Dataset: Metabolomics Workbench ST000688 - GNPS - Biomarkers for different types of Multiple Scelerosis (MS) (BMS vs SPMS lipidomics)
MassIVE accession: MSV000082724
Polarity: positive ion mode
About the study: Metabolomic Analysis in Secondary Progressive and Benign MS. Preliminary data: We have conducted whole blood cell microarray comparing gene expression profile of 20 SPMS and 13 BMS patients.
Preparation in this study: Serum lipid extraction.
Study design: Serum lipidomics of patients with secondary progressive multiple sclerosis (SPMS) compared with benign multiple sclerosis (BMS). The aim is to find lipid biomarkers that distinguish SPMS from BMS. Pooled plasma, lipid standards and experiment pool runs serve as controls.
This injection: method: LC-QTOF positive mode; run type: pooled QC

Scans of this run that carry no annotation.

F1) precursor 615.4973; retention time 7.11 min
615.4977|1000  264.2685|463  597.4897|161  311.2571|90  252.2685|88  282.2823|64  287.2368|61  339.2900|25  333.2401|25  269.2241|24  185.1327|20  121.0997|16  241.1928|15  175.1452|15  203.1807|14

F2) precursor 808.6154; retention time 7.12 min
749.5107|1000  625.5174|780  184.0728|202  603.5345|191  146.9815|107  805.9849|49

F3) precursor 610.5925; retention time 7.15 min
610.5836|1000  575.4959|273  59.0624|261  283.2653|139  338.2770|91  339.2801|79  593.4969|60  311.2584|45  312.2595|40  264.2710|30  313.2616|29  337.2710|25  573.4902|22  593.5245|19  593.5473|17  312.2788|12  534.5206|12  252.2677|11

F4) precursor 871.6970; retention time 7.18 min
871.6885|1000  813.6201|440  800.6146|90  184.0737|86  86.0976|40  812.6166|36  198.0884|23  433.3662|18

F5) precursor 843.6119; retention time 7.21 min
843.6093|1000  784.5350|187  184.0721|31  506.3665|31  660.5435|30  783.5300|24  528.3441|17  552.3463|17  659.5700|10  757.5151|10  86.0974|9  185.0767|8  783.6213|8  760.5828|8  701.4479|7  146.9832|6

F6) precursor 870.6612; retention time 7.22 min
812.6171|1000  870.6550|583  184.0736|151

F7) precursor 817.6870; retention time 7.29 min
817.6777|1000  184.0732|402  758.5163|202  634.5276|46  465.3457|33  759.6300|23  799.6694|23  759.5266|20  758.6047|18  757.5177|17

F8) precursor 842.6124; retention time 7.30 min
842.6069|1000  783.5305|208  784.5851|97  659.5390|53  184.0732|42  782.6252|34  725.5096|22  801.2724|11  601.5091|9  146.9830|9  637.5530|8  579.5404|7  601.5320|6

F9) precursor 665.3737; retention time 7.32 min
567.2628|1000  605.3148|860  665.3734|476  623.3259|415  549.2523|287  215.1421|179  511.2003|129  493.1900|100  361.0947|93  159.0799|91  279.1142|76  271.2053|70  335.1741|64  241.0617|61  315.1337|56  259.0708|55  297.1248|55  177.0907|45  305.0339|42  437.1278|35

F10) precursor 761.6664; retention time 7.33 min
184.0733|1000  185.0763|195  186.0775|63

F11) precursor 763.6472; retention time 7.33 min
184.0732|1000  185.0760|351  761.1428|68  124.9999|52

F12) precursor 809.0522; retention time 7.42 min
750.5684|1000  184.0727|988  749.5635|847  625.5713|624  750.5103|500  626.5760|495  626.5229|406  624.5698|201  748.5577|174  807.0266|141  146.9809|121  185.0754|120  749.5060|116  751.5233|95  784.5870|93  625.5122|93  504.3481|85  604.5259|69  86.0974|67  627.5493|63  603.5333|61  666.4551|53

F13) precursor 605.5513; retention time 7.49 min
605.5513|1000  279.1142|685  335.1774|578  271.2055|265  223.0518|224  549.2551|150  297.1250|114  215.1431|107  493.1897|103  343.0869|83  241.0615|64  243.1736|61  213.1631|51  417.1562|44  437.1276|38  353.1892|37  305.0318|33  361.0966|33  205.0409|29  57.0726|29  159.0797|28  287.0257|28

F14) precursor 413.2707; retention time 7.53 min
413.2666|1000  321.2105|124  301.1411|83  339.2221|37  319.1966|36  323.2269|32  320.1958|22  341.2358|19  189.0162|13  337.2086|8  124.9977|8  163.0147|6  349.2397|5

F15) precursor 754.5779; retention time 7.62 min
754.5771|1000  363.2895|297  495.2666|175  392.2939|150  551.3265|82  613.5547|78  439.2038|54  607.3950|51  383.1412|34  736.5662|30  695.4678|26  695.5198|23  486.3050|20  571.5280|19  369.3521|19  361.2663|13  332.2870|13  420.3254|11  271.2421|11  327.0745|10  145.1023|10  294.3187|9

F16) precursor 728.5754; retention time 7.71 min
728.5751|1000  337.2742|129  587.5420|70  419.3116|54  669.4795|48  410.3074|44  419.8122|38  687.4493|34  392.2923|30  339.2929|24  419.3360|23  390.2735|11  685.5286|10  542.3316|9  410.8246|8  391.2793|7  180.9524|5

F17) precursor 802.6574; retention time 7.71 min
184.0731|1000  185.0761|128  186.0778|81  759.5293|63  640.6278|40

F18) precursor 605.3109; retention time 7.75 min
605.3162|1000  279.1129|181  335.1769|122  271.2060|74  223.0508|62  587.6042|55  297.1308|47  493.1896|36  587.5679|31  549.2541|23  215.1402|19  213.1625|9  57.0701|7

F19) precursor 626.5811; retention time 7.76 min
626.5878|1000  369.3560|591  262.2551|587  591.5155|354  340.3011|268  608.5788|180  328.2910|169  264.2750|169  265.2590|34

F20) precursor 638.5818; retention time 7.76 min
603.5262|1000  621.5363|109  339.2832|99  341.2958|71  340.2921|65  311.2948|62  338.2765|41  283.2633|41  620.5945|34  601.5133|33  337.2729|30

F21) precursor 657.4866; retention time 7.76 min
657.4921|1000  331.2635|73  622.4200|66  592.3722|32  328.0604|24

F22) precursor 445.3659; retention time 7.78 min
445.3696|1000  429.0932|304  415.3148|279  359.0320|185  73.0512|167  341.0215|163  406.3029|158  345.2098|145  139.0764|115  184.0732|106  427.3613|81  289.2882|67  219.1359|58  415.8182|40  166.9362|25  71.0844|16

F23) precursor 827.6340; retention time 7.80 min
198.0890|1000  184.0731|760  768.5585|449  809.6783|218  185.0768|145  819.7020|113  630.6248|112  644.5665|94  766.5454|82  647.6265|63  186.0786|51  139.0149|49  512.8256|45  86.0987|37

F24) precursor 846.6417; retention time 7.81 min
846.6339|1000  788.6716|214  787.5651|164  184.0731|106  684.6487|73  788.6161|63  663.5765|39  648.6191|32  775.6021|14  185.0760|11  666.6340|11  86.0977|9  787.6896|7

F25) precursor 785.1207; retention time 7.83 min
184.0730|1000  767.6593|143  605.6025|77  185.0760|65

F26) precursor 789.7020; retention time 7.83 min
184.0738|1000  185.0766|299  186.0780|107  771.6688|47

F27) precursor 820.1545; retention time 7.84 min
820.1549|1000  626.5851|83  790.6212|72  750.5793|72  184.0730|31  613.6144|27  791.1179|24  809.6545|22  604.6041|21  761.6305|21  612.6105|21  605.6069|20  631.6215|16  761.5485|16  586.5972|15  766.5442|13  767.5615|11  630.6262|11  587.5928|11  817.5181|11  636.6303|8  728.6231|8

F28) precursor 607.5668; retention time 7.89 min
607.5665|1000  265.2745|48  551.3270|45  266.2743|45  589.5200|44  495.2664|42  383.1403|31  439.2025|23  589.5745|15  339.2870|13  264.2695|11  97.1041|9  253.2670|8  123.1194|8  71.0874|8  267.2821|7  327.2966|5  57.0725|5  281.1194|5  281.2993|5  280.1224|5

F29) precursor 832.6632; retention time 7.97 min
832.6613|1000  630.6180|39  773.5088|37  649.5148|36  803.1251|33  803.6256|29  612.6071|28  361.2749|18  472.3557|16  184.0731|12  792.5627|12  829.9877|10  517.8541|10  691.6056|9  631.6218|8  392.3908|7  613.6129|6

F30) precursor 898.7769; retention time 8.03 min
898.7712|1000  839.5931|446  715.5978|112  86.0976|52  827.6984|36  693.6127|34  198.0884|30  836.9045|17

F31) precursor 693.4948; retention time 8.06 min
693.4996|1000  633.4782|791  643.5252|399  321.2113|181  339.2156|115  377.2358|73  691.3251|49  339.2886|34

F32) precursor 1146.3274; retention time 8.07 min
1146.3274|1000  355.0703|147  429.0902|136  445.1185|129  1111.2959|126  371.1003|120  823.6722|54  281.0505|42  896.6827|38  519.1423|32  503.1111|31  835.6645|23  221.0847|20  824.6751|18  873.2037|15  299.0648|15  741.1997|14  651.1450|13  415.0254|13  1095.2646|13  799.1860|11  341.0167|10

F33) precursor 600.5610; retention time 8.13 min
264.2689|1000  565.5203|893  313.2745|244  327.2913|223  341.3064|74  299.2548|65  383.3220|49  369.3481|42

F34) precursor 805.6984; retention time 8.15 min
805.6962|1000  184.0738|340  186.0776|65  185.0760|62  801.6843|50  746.4840|49  622.4902|43  746.5949|29  787.6855|29  764.6170|29  802.6919|22  125.0001|20  187.0784|17  786.6035|12  745.4929|12  413.2755|11

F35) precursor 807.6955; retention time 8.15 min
807.6954|1000  748.6199|229  624.6247|94  748.5684|44  184.0740|31  624.5694|29  624.5084|24  748.4990|16  618.6223|9  749.5328|8  805.0876|7

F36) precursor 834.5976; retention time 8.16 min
834.6006|1000  640.6015|359  764.5985|275  184.0732|123  775.5226|109  823.6712|81  651.5317|79  775.5811|41  651.5831|24  775.6358|20  618.6177|19  776.5979|12  774.5772|12  831.9569|12

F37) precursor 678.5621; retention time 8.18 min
678.5665|1000  381.3011|113  379.2888|77  261.2205|64  383.3178|47  405.2968|44  601.5083|43  580.5421|42  573.4974|42  545.4785|41  433.3341|37  280.2602|33  291.2383|30  407.3172|27  335.2646|24  661.5430|23  435.3519|18  264.2703|14  262.2597|14  339.2893|12  545.4537|10  59.0693|10

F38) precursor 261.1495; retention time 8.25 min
98.9751|1000  160.0365|474  159.0307|439  139.9994|315  141.0054|164  160.0011|80  99.9768|79  177.0458|63

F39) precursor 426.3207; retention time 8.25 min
426.3190|1000  417.3159|172  162.9472|123  222.0240|72  184.0720|49  95.0868|47  262.2543|38  264.2780|20  91.0535|11

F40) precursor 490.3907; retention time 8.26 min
490.3879|1000  100.1127|808  473.1438|97  430.0904|93  83.0867|81

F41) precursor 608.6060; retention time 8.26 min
590.5869|1000  236.2360|441  250.2525|256  572.5773|113  560.5811|64  254.2492|39  224.2382|38  264.2701|36

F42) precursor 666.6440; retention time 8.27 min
666.6411|1000  648.6294|137  311.2941|136  631.5693|125  649.5445|39  369.3403|37  309.2806|30  318.2936|21  300.2901|19  630.6143|19  282.2803|17  395.3103|12  283.2616|11  369.3006|11  337.2738|11  59.0619|10  349.3498|6

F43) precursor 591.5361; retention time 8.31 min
591.5358|1000  236.2365|188  561.5786|111  573.5782|92  237.2412|55  254.2524|52  251.2543|42  347.1783|24  250.2545|24  589.6362|16  83.0888|15  255.2471|11  97.1055|10  95.0847|10  135.1185|8  121.1003|7  109.1048|7  292.2349|6

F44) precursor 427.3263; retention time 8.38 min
427.3288|1000  418.3223|244  162.9465|169  264.2678|154  418.8200|103  185.1154|52  139.1138|49  222.0197|39  180.9559|36  240.0327|22  118.9213|21  203.1253|20  136.9309|20  79.0561|17  184.0721|17  407.3440|17  317.2239|15  315.2556|15  274.2543|14  322.2098|12  104.1074|11  253.1414|9

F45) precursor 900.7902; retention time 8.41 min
900.7934|1000  654.6201|160  841.6072|158  778.6131|146  837.6870|79  829.7205|38  198.0888|35  86.0972|31  717.6160|26  184.0735|21  603.4639|11  573.4874|10  695.6398|10  865.6930|10  629.4797|9  614.6240|8  840.5958|8  840.6930|8  632.6400|6  897.7735|5  293.2074|5

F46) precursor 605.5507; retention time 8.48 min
605.5538|1000  264.2683|195  265.2714|175  587.5953|65  236.2366|38  237.2399|28  282.2786|26  283.2825|25  575.5939|18  252.2684|16  250.2509|13  253.2711|13  251.2547|12  341.3583|9  267.2679|9  603.5961|8  603.6379|7  95.0861|7  247.2421|6

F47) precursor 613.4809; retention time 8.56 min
613.4826|1000  262.2527|175  263.2556|160  264.2701|54  265.2713|43  245.1127|34  578.5274|30  277.2165|21  337.2692|15  595.6092|15  121.1003|10  151.1115|10  249.2243|10  327.2903|7  219.1695|6

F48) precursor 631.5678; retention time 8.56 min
262.2531|1000  263.2561|768  613.6104|350  631.5659|169  264.2684|157  280.2637|129  265.2719|121  281.2674|110  250.2532|93  601.6129|86  251.2558|63

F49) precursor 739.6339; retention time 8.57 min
739.6367|1000  556.5007|154  282.2785|146  369.3524|117  680.4963|114  59.0648|106  370.3540|98  722.5068|91  727.5634|39  727.5762|26  679.4824|25  359.2209|18  722.5311|13  146.9799|12  203.1826|7

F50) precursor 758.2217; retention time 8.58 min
758.2229|1000  184.0724|222  281.0510|147  503.1079|125  429.0893|86  341.0182|69  355.0706|59  415.0365|55  299.0618|44  221.0837|30  326.9655|17  359.0278|14  295.1041|13  147.0646|12  207.0329|9  149.0445|9  266.9978|9  741.1927|8  225.0418|7  239.0940|7

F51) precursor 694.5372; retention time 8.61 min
579.5345|1000  694.5455|201  671.6163|162  677.5144|106  676.6694|105  491.4249|45  311.2972|35  397.3326|30

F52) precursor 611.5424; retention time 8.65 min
611.5397|1000  307.2998|180  356.0762|44  355.0729|35  203.1809|30  133.0994|30  285.2220|28  291.3019|24  275.1971|23  594.5911|23  593.5557|23  135.1264|22  79.0560|21  357.0623|18  243.1372|15  223.0599|14  157.1010|12  67.0592|11  135.1167|8

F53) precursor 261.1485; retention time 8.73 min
98.9764|1000  160.0351|874  201.0637|364  140.0011|304  141.0037|232  243.2053|178  160.0000|144  99.9774|143  177.0047|114  140.9825|102  141.0407|102  116.9848|93  95.0848|84  178.0117|76  159.0830|72  121.0987|63  99.9837|57  93.0677|55  220.0631|42  145.1009|34

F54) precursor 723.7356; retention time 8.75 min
370.3546|1000  369.3528|713  723.7281|479  333.2025|429  701.5485|378  355.1897|360  663.4540|306  88.1129|288  607.3920|240  706.5069|231  301.2165|169  551.3271|153  495.2644|145  618.6084|139  641.5106|94  636.6392|82  663.4836|72  319.2284|66  369.3928|54  121.0982|46  264.2734|45  302.2162|32

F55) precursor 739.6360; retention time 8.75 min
739.6371|1000  59.0624|112  680.4897|36  721.6994|25  556.5071|20  371.1819|12  86.0990|10  704.5666|7  459.3484|5

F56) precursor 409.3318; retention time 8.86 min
409.3316|1000  265.2606|27  81.0774|25  121.1028|18  247.2473|17  95.0855|16  69.0710|14  149.0224|14  57.0715|13  71.0846|9  265.2509|9  71.0505|7

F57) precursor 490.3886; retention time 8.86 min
490.3876|1000  100.1120|910  430.0899|302  83.0894|133  342.0158|96  223.0605|93  149.0224|51  391.2883|41

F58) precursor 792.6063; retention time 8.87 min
792.6030|1000  733.5204|132  184.0707|81  88.1130|49  672.6362|45  411.3417|33  603.5271|29  673.6385|24  651.5380|18  102.1273|13  310.3120|12  385.2745|9

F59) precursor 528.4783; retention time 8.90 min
528.4777|1000  165.0908|490  149.0227|278  100.1116|148  429.3702|115  121.0257|64

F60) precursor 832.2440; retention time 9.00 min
832.2445|1000  355.0709|299  281.0509|80  221.0842|43  503.1083|42  429.0889|42  415.0377|37  341.0182|26  577.1283|21  184.0737|21  299.0617|19  773.5101|18  649.5184|16  266.9996|16  295.1042|13  815.2159|12  400.9852|9  326.9663|9
